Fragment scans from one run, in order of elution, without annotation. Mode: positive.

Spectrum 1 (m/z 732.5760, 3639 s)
strong (>30%): 184.071
medium (5-30%): 340.288 367.316 368.319 369.322
weak (<5%): 339.285 341.291 364.257 365.260

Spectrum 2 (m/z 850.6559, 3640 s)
strong (>30%): 184.059 791.599
medium (5-30%): 667.721

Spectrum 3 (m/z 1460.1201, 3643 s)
strong (>30%): 730.560
medium (5-30%): 364.224 367.329 392.333 589.635 952.828 980.883
weak (<5%): 339.126 490.339 571.707 712.546

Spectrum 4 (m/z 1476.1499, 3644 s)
strong (>30%): 605.651 730.903 733.031 746.489 772.712 955.782
medium (5-30%): 494.916 563.595 631.710 678.551 704.208 704.885 735.030 758.830 773.860 786.857 798.632 898.613 901.818 967.743 968.796 996.822 1113.342 1324.972 1337.990 1417.351 1425.997 1458.220

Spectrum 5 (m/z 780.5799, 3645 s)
strong (>30%): 389.299
medium (5-30%): 93.069 95.084 294.311 392.287
weak (<5%): 91.053 107.084 109.100 121.100 135.115

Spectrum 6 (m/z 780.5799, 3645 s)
strong (>30%): 389.303 392.271
medium (5-30%): 762.566

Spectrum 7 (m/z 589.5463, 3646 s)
strong (>30%): 93.069 95.084 97.064 97.100 107.084 109.100 121.100 135.115 279.264 307.295
medium (5-30%): 91.053 111.079 111.115 123.115 125.095 137.131 139.109 149.130 151.146 163.145 177.160 247.239 265.250 571.540
weak (<5%): 125.131 191.177 261.255 275.270

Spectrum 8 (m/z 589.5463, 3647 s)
strong (>30%): 279.299 307.216 571.590
medium (5-30%): 149.054 176.201 223.151 233.292 282.327 293.179 335.267 339.355 356.405 382.400 387.342 448.424 533.541 536.105 569.783 572.726
weak (<5%): 408.954

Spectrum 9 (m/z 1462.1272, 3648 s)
strong (>30%): 731.707 732.709
medium (5-30%): 340.345 364.278 368.426 392.322 393.414 463.322 589.635 590.626 591.754 684.655 690.709 730.610 953.787 954.874 982.049 983.036
weak (<5%): 462.383 572.630 710.658 718.832 772.622 773.622 929.645 952.873 981.072 1426.555

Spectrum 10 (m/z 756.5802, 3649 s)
strong (>30%): 390.166 697.658 712.481
medium (5-30%): 363.263 415.335 416.324 418.507 660.261 674.334 695.541 696.979 737.716 739.401
weak (<5%): 162.003 270.047 464.394 596.431 690.673 738.786

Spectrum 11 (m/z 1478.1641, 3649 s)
strong (>30%): 706.582 746.593 760.662 772.684
medium (5-30%): 392.399 605.765 606.731 607.580 703.609 705.593 718.698 720.736 730.715 731.849 732.600 734.631 744.657 748.538 759.977 773.672 774.628 786.761 943.959 968.949 999.028 1275.592 1396.654 1419.438

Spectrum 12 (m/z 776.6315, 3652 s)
strong (>30%): 184.071
medium (5-30%): 124.998 185.074 186.075

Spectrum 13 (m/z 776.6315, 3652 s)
strong (>30%): 184.031
medium (5-30%): 185.022 186.014
weak (<5%): 733.609

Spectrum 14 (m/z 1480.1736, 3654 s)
strong (>30%): 720.680 732.695 734.584 746.663 748.682 760.653
medium (5-30%): 706.696 707.516 708.674 716.438 719.706 731.609 733.670 747.676 749.712 750.668 761.781 762.931 763.622 773.813 774.802 787.467 813.547 931.735 957.648 1001.103 1421.214 1461.834

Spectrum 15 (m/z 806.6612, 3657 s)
strong (>30%): 184.071
medium (5-30%): 91.053 93.069 95.084 105.069 107.084 109.100 119.084 121.100 124.998 133.099 145.100 185.075 186.076 294.312 320.326 323.348 389.300 415.314
weak (<5%): 146.979 222.806 299.140 386.279 391.027 392.285 424.220 638.082 795.321

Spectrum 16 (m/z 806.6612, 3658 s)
strong (>30%): 389.344 392.286 415.364 418.274 421.315 665.573 747.702 788.779
medium (5-30%): 184.193 245.056 361.357 385.404 390.362 419.060 422.289 446.406 519.718 595.709 623.534 673.291 708.595 749.618 763.770 791.363
weak (<5%): 311.353 393.253 441.134 626.628

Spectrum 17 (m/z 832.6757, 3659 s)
strong (>30%): 249.851 311.341 342.106 446.189 447.350 468.178 483.463 521.212 773.681 789.516 815.734 816.372 820.635
medium (5-30%): 287.016 387.357 388.007 439.475 526.154 545.233 557.866 569.348 582.051 598.398 618.597 623.113 649.402 691.704 781.119

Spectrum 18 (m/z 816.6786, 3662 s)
strong (>30%): 184.071
medium (5-30%): 185.074 186.075

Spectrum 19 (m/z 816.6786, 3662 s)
strong (>30%): 184.002 184.988
medium (5-30%): 186.077 631.648 757.622 798.700

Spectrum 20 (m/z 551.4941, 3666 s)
strong (>30%): 95.084 109.100 239.233 551.495
medium (5-30%): 97.100 111.115 123.115 137.130 151.146 221.223
weak (<5%): 125.131 165.161 184.070

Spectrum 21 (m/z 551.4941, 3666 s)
strong (>30%): 239.238 495.270 551.500
medium (5-30%): 496.256
weak (<5%): 137.066 240.188

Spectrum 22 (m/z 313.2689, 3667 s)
strong (>30%): 95.084 109.100 313.269
medium (5-30%): 97.100 103.074 123.115 239.234 257.244
weak (<5%): 93.068 101.059 111.115 117.089 131.105 135.115 137.130 151.146 173.151

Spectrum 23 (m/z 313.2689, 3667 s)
strong (>30%): 221.248 239.203 257.223
medium (5-30%): 81.087 95.124 109.136 111.086 123.077 189.071 255.317 280.256
weak (<5%): 139.076 290.089

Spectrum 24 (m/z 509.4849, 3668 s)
strong (>30%): 95.084 211.202 509.485
medium (5-30%): 97.100 99.116 109.100 111.115 113.131 123.115 137.130 193.192 229.213 269.244
weak (<5%): 161.826 164.177 174.128 184.068 199.097 249.208 263.079 294.854 327.032

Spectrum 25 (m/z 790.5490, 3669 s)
strong (>30%): 184.016 605.544
medium (5-30%): 185.069 649.660 731.458 747.756
weak (<5%): 185.963 732.746

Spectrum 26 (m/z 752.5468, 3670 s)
strong (>30%): 184.071 185.074 186.075 709.504
medium (5-30%): 120.964 164.006 187.078 589.547 611.528 752.544
weak (<5%): 307.295 361.270 441.232

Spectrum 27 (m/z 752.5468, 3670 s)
strong (>30%): 709.545
medium (5-30%): 184.002 185.069 186.039 392.266 414.243
weak (<5%): 611.458 629.684

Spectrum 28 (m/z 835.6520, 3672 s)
strong (>30%): 652.591
medium (5-30%): 146.980 776.581

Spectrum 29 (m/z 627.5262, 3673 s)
strong (>30%): 269.223 293.222 311.233
medium (5-30%): 95.084 119.084 121.100 131.084 133.099 145.099 157.099 159.115 161.130 171.115 173.130 175.146 185.130 187.145 199.145 201.161 211.145 213.161 223.145 227.176 251.176 267.207 283.238 329.244 627.525

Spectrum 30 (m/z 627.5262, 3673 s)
strong (>30%): 341.282
medium (5-30%): 147.175 197.206 203.104 279.281 315.226 339.300 360.941 395.118 403.964 408.382 436.140 535.636 597.399 604.708 610.716
weak (<5%): 179.898 227.117 229.181 280.191 313.297 352.852 374.719 432.464 555.784 591.898 599.735 609.700

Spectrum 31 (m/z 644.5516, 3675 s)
strong (>30%): 626.622
medium (5-30%): 184.840 194.071 225.160 245.173 264.217 282.315 341.181 390.245 392.426 454.304 479.953 496.055 545.325 559.370 585.284 588.525 614.754 637.272
weak (<5%): 126.892 453.140 460.117 461.449 462.955 481.320 555.799 582.750 633.953

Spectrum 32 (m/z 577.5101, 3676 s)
strong (>30%): 95.084 97.100 109.100 121.100
medium (5-30%): 93.069 107.084 111.115 123.115 135.115 137.131 149.130 163.146 247.239 265.249 577.511
weak (<5%): 99.079 111.079 151.146 165.161 239.233

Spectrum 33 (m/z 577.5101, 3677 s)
strong (>30%): 577.518
medium (5-30%): 137.861 148.012 151.174 179.003 201.227 239.293 266.102 298.000 313.301 339.383 362.728 435.342 444.891 453.345 476.530 484.366 495.169 505.292 544.809 547.500 557.297 560.723 572.237
weak (<5%): 160.963 197.024 536.545 546.796

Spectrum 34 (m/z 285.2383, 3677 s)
strong (>30%): 211.241 229.249
medium (5-30%): 81.069 92.066 94.947 97.091 151.962 233.749 263.308 274.181 282.707

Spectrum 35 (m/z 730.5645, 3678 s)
strong (>30%): 339.285
medium (5-30%): 294.311 367.316 392.287
weak (<5%): 95.084 121.100 135.115

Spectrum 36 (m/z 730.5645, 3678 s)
strong (>30%): 392.312
medium (5-30%): 339.288 364.274 367.370 712.606

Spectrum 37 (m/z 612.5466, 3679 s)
strong (>30%): 264.230 265.236 313.265 314.355 339.420 340.361 578.632 596.530
medium (5-30%): 357.163 389.439 595.584
weak (<5%): 244.753 266.267 577.800

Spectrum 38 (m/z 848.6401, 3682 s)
strong (>30%): 184.062
medium (5-30%): 526.564 538.545 562.486 789.241 789.902 815.400
weak (<5%): 246.865 532.959 707.604 762.532 791.023 839.387

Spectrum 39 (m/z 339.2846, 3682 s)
strong (>30%): 339.284
medium (5-30%): 93.069 95.084 97.100 107.084 109.100 111.115 121.100 123.115 135.115 149.130 163.146 247.238 265.249
weak (<5%): 97.064 111.079 113.095 125.094 125.131 137.131 139.110 151.146 153.125 165.161 167.141 177.161 181.156 191.176

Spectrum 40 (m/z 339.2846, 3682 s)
strong (>30%): 247.192 265.208
medium (5-30%): 95.093 109.081 123.126 135.153 149.118 153.058 165.187 283.196
weak (<5%): 83.082 125.033 163.149 181.212 195.089 205.038 321.336

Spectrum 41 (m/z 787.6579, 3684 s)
strong (>30%): 184.079
medium (5-30%): 148.838 198.166 261.992 263.934 291.914 300.099 326.058 340.286 382.688 406.035 425.989 462.215 508.940 511.101 544.505 612.118 637.012 640.106 649.111 652.515 657.139 663.267 692.294 705.017 718.731 720.502 751.828

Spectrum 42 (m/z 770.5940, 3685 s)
strong (>30%): 184.071 711.519
medium (5-30%): 146.980 565.547 587.529 770.593

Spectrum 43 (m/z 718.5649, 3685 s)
strong (>30%): 184.103 202.765 240.037 351.394 392.371
medium (5-30%): 154.890 166.069 193.212 219.078 299.254 303.706 337.943 372.726 412.020 431.041 446.784 510.172 511.484 519.113 539.872 566.496 659.294 674.227 714.230

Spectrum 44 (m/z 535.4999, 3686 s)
strong (>30%): 97.100 111.115
medium (5-30%): 95.084 109.100 121.100 123.115 135.115
weak (<5%): 93.069 107.084 125.131 137.131

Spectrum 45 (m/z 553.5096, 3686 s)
strong (>30%): 95.084 97.100 109.100 111.115 123.115 211.203 285.239
medium (5-30%): 96.088 98.104 110.103 110.907 124.119 125.131 137.131 138.132 182.211 229.212 237.218 239.233 240.236 256.169 280.688 288.329 328.822 349.971 373.069

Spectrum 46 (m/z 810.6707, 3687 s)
strong (>30%): 184.070
medium (5-30%): 146.979 627.582 751.576
weak (<5%): 263.251 605.541

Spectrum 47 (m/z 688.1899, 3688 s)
strong (>30%): 149.043 221.081 223.077 227.036 343.011 357.063 360.024 361.021 362.022 363.019
medium (5-30%): 151.040 222.082 225.040 226.040 239.092 285.005 287.003 301.056 341.012 342.013 344.011 345.009 355.066 356.066 358.063 359.030 431.081 433.078

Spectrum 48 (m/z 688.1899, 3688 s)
strong (>30%): 431.101 432.129 433.088
medium (5-30%): 342.034 342.995 344.012 345.042 356.060 357.025 358.120 359.082 429.099 430.069 671.408
weak (<5%): 355.101 447.210

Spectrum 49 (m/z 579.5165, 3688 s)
strong (>30%): 95.084 97.100 109.100 579.517
medium (5-30%): 93.069 96.088 98.103 107.084 110.103 111.115 112.119 121.099 122.103 123.115 124.119 135.115 136.118 137.131 138.134 149.130 150.134 151.146 239.233 240.237 247.238 248.242 265.249 266.252

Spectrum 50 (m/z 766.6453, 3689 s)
strong (>30%): 264.265
medium (5-30%): 252.265 282.275
weak (<5%): 184.071

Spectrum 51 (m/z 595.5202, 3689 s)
strong (>30%): 95.084 239.233 257.244 265.249 313.269 339.284
medium (5-30%): 97.100 109.100 111.115 121.099 123.115 135.115 137.130 149.130 151.146 153.125 163.146 165.161 177.161 247.238 577.510
weak (<5%): 107.084 125.094 125.131 139.110 167.140 191.176 221.223

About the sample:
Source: Homo sapiens
Acquired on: LTQ Orbitrap Velos
Study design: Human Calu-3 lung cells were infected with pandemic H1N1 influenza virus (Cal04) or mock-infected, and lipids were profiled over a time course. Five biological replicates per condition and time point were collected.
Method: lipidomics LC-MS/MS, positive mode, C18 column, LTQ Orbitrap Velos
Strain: Calu-3
Treatment: mock infection
Extract: MPLEx chloroform/methanol, organic phase (lipids)
Material: cultured lung cells, lipid extract
Time: 24 h
Dataset: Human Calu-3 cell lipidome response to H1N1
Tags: omics, lipidomics, H7N9
